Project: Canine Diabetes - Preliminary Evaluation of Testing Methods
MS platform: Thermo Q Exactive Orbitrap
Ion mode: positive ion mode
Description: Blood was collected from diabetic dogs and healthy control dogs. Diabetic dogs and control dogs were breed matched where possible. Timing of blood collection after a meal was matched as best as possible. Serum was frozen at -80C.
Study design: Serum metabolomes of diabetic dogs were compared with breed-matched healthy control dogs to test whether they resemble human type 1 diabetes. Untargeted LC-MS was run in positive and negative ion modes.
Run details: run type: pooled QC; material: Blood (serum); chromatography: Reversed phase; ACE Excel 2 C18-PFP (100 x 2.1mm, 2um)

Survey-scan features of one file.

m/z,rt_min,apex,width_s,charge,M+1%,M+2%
79.018,8.07,3.9e5,1,-,-,-
129.091,8.07,2.3e5,3,-,-,-
285.130,8.07,2.2e5,2,1,16,-
227.088,8.08,1.8e6,2,1,11,-
205.107,8.09,1.8e6,2,1,11,-
245.185,8.09,1.3e6,2,1,12,-
129.054,8.09,3.6e5,2,-,-,-
151.549,8.09,8.8e5,2,2,11,-
215.075,8.09,4.6e5,1,2,20,-
142.544,8.10,1.6e6,2,-,-,-
141.091,8.10,1.6e6,2,1,7,-
218.138,8.10,1.3e6,2,1,13,-
206.070,8.10,1.3e6,1,2,19,-
174.565,8.10,8.2e5,2,2,15,-
520.332,8.10,7.3e5,2,1,28,8
162.038,8.10,6.1e5,2,2,15,-
79.018,8.10,5.0e5,2,-,-,-
105.070,8.10,4.0e5,2,-,-,-
146.063,8.10,3.7e5,2,-,-,-
282.042,8.10,3.5e5,2,1,16,16
160.097,8.10,3.3e5,2,-,-,-
417.148,8.10,2.7e5,1,1,14,-
156.048,8.10,2.4e5,2,-,-,-
395.167,8.10,1.4e6,1,1,19,-
403.185,8.10,1.0e6,1,1,28,2
266.069,8.10,7.0e5,2,1,15,-
133.538,8.10,6.8e5,2,-,-,-
225.052,8.10,5.6e5,2,1,13,8
490.285,8.10,2.5e5,2,1,21,-
146.093,8.10,7.1e5,2,1,7,-
216.123,8.10,3.3e5,2,-,-,-
406.204,8.10,2.5e5,1,1,35,-
113.035,8.10,2.3e5,3,-,-,-
171.091,8.11,6.7e5,2,1,13,-
173.107,8.11,3.1e5,2,-,-,-
146.059,8.11,3.1e5,2,-,-,-
89.507,8.12,1.1e6,3,-,-,-
207.062,8.12,6.7e5,2,1,10,-
329.156,8.12,2.8e5,2,1,18,-
230.138,8.12,2.2e5,3,1,19,-
231.122,8.12,5.5e5,2,1,11,-
202.107,8.12,3.5e5,2,1,14,-
372.258,8.12,2.4e5,3,1,21,-
185.080,8.12,1.2e6,2,1,10,-
82.537,8.12,4.9e5,17,-,-,-
153.044,8.12,3.8e5,2,2,19,-
167.070,8.12,2.8e5,2,1,11,-
139.075,8.12,2.3e5,2,-,-,-
227.127,8.15,6.1e5,2,1,13,-
174.149,8.15,5.2e5,2,1,11,-
156.138,8.15,4.9e5,2,1,10,-
245.138,8.15,3.3e5,2,1,14,-
171.565,8.15,3.3e5,2,2,17,-
79.018,8.16,4.0e5,2,-,-,-
211.144,8.17,7.4e5,2,1,13,-
359.525,8.18,3.5e5,2,3,62,-
102.007,8.18,2.6e5,7,-,-,-
173.117,8.18,6.5e5,2,1,10,-
195.099,8.18,4.4e5,2,1,10,-
137.096,8.18,3.2e5,2,1,9,-
190.143,8.18,3.1e5,2,1,12,-
147.062,8.18,3.0e5,2,-,-,-
89.507,8.19,1.3e6,6,-,-,-
155.106,8.19,4.1e5,3,1,10,-
150.091,8.20,1.6e6,2,1,10,-
267.120,8.20,2.7e5,2,1,13,-
222.148,8.20,7.4e5,2,1,14,-
82.022,8.20,5.7e5,16,-,-,-
564.358,8.20,4.7e5,2,1,31,8
79.018,8.20,3.6e5,2,-,-,-
207.062,8.22,1.2e6,2,1,10,-
149.059,8.22,4.9e5,2,1,10,-
141.536,8.22,2.5e5,2,-,-,-
211.144,8.22,1.1e6,2,1,12,-
79.018,8.22,3.7e5,1,-,-,-
170.117,8.23,1.2e6,2,1,9,-
188.128,8.23,1.1e6,2,1,10,-
210.110,8.23,3.5e5,2,1,10,-
128.107,8.23,2.4e5,2,-,-,-
174.112,8.23,1.4e6,2,1,8,-
291.144,8.23,2.8e5,2,1,19,-
147.560,8.23,2.8e5,2,-,-,-
234.131,8.24,1.5e6,2,1,17,-
263.138,8.25,7.5e5,2,1,15,-
97.514,8.25,2.9e5,11,-,-,-
83.517,8.25,2.1e5,2,-,-,-
79.018,8.25,4.0e5,2,-,-,-
220.133,8.25,2.2e5,2,-,-,-
167.070,8.25,1.5e6,2,1,12,-
153.044,8.25,1.2e6,4,2,16,-
175.073,8.25,4.0e5,3,1,11,-
153.091,8.26,1.8e6,3,1,9,-
89.507,8.26,1.1e6,1,-,-,-
230.138,8.27,1.4e6,3,1,14,-
89.507,8.27,1.1e6,1,-,-,-
160.052,8.27,1.0e6,2,2,15,-
237.052,8.28,5.0e5,3,1,10,-
79.018,8.28,4.6e5,3,-,-,-
334.016,8.28,3.6e5,3,1,15,-
134.060,8.28,2.4e5,3,-,-,-
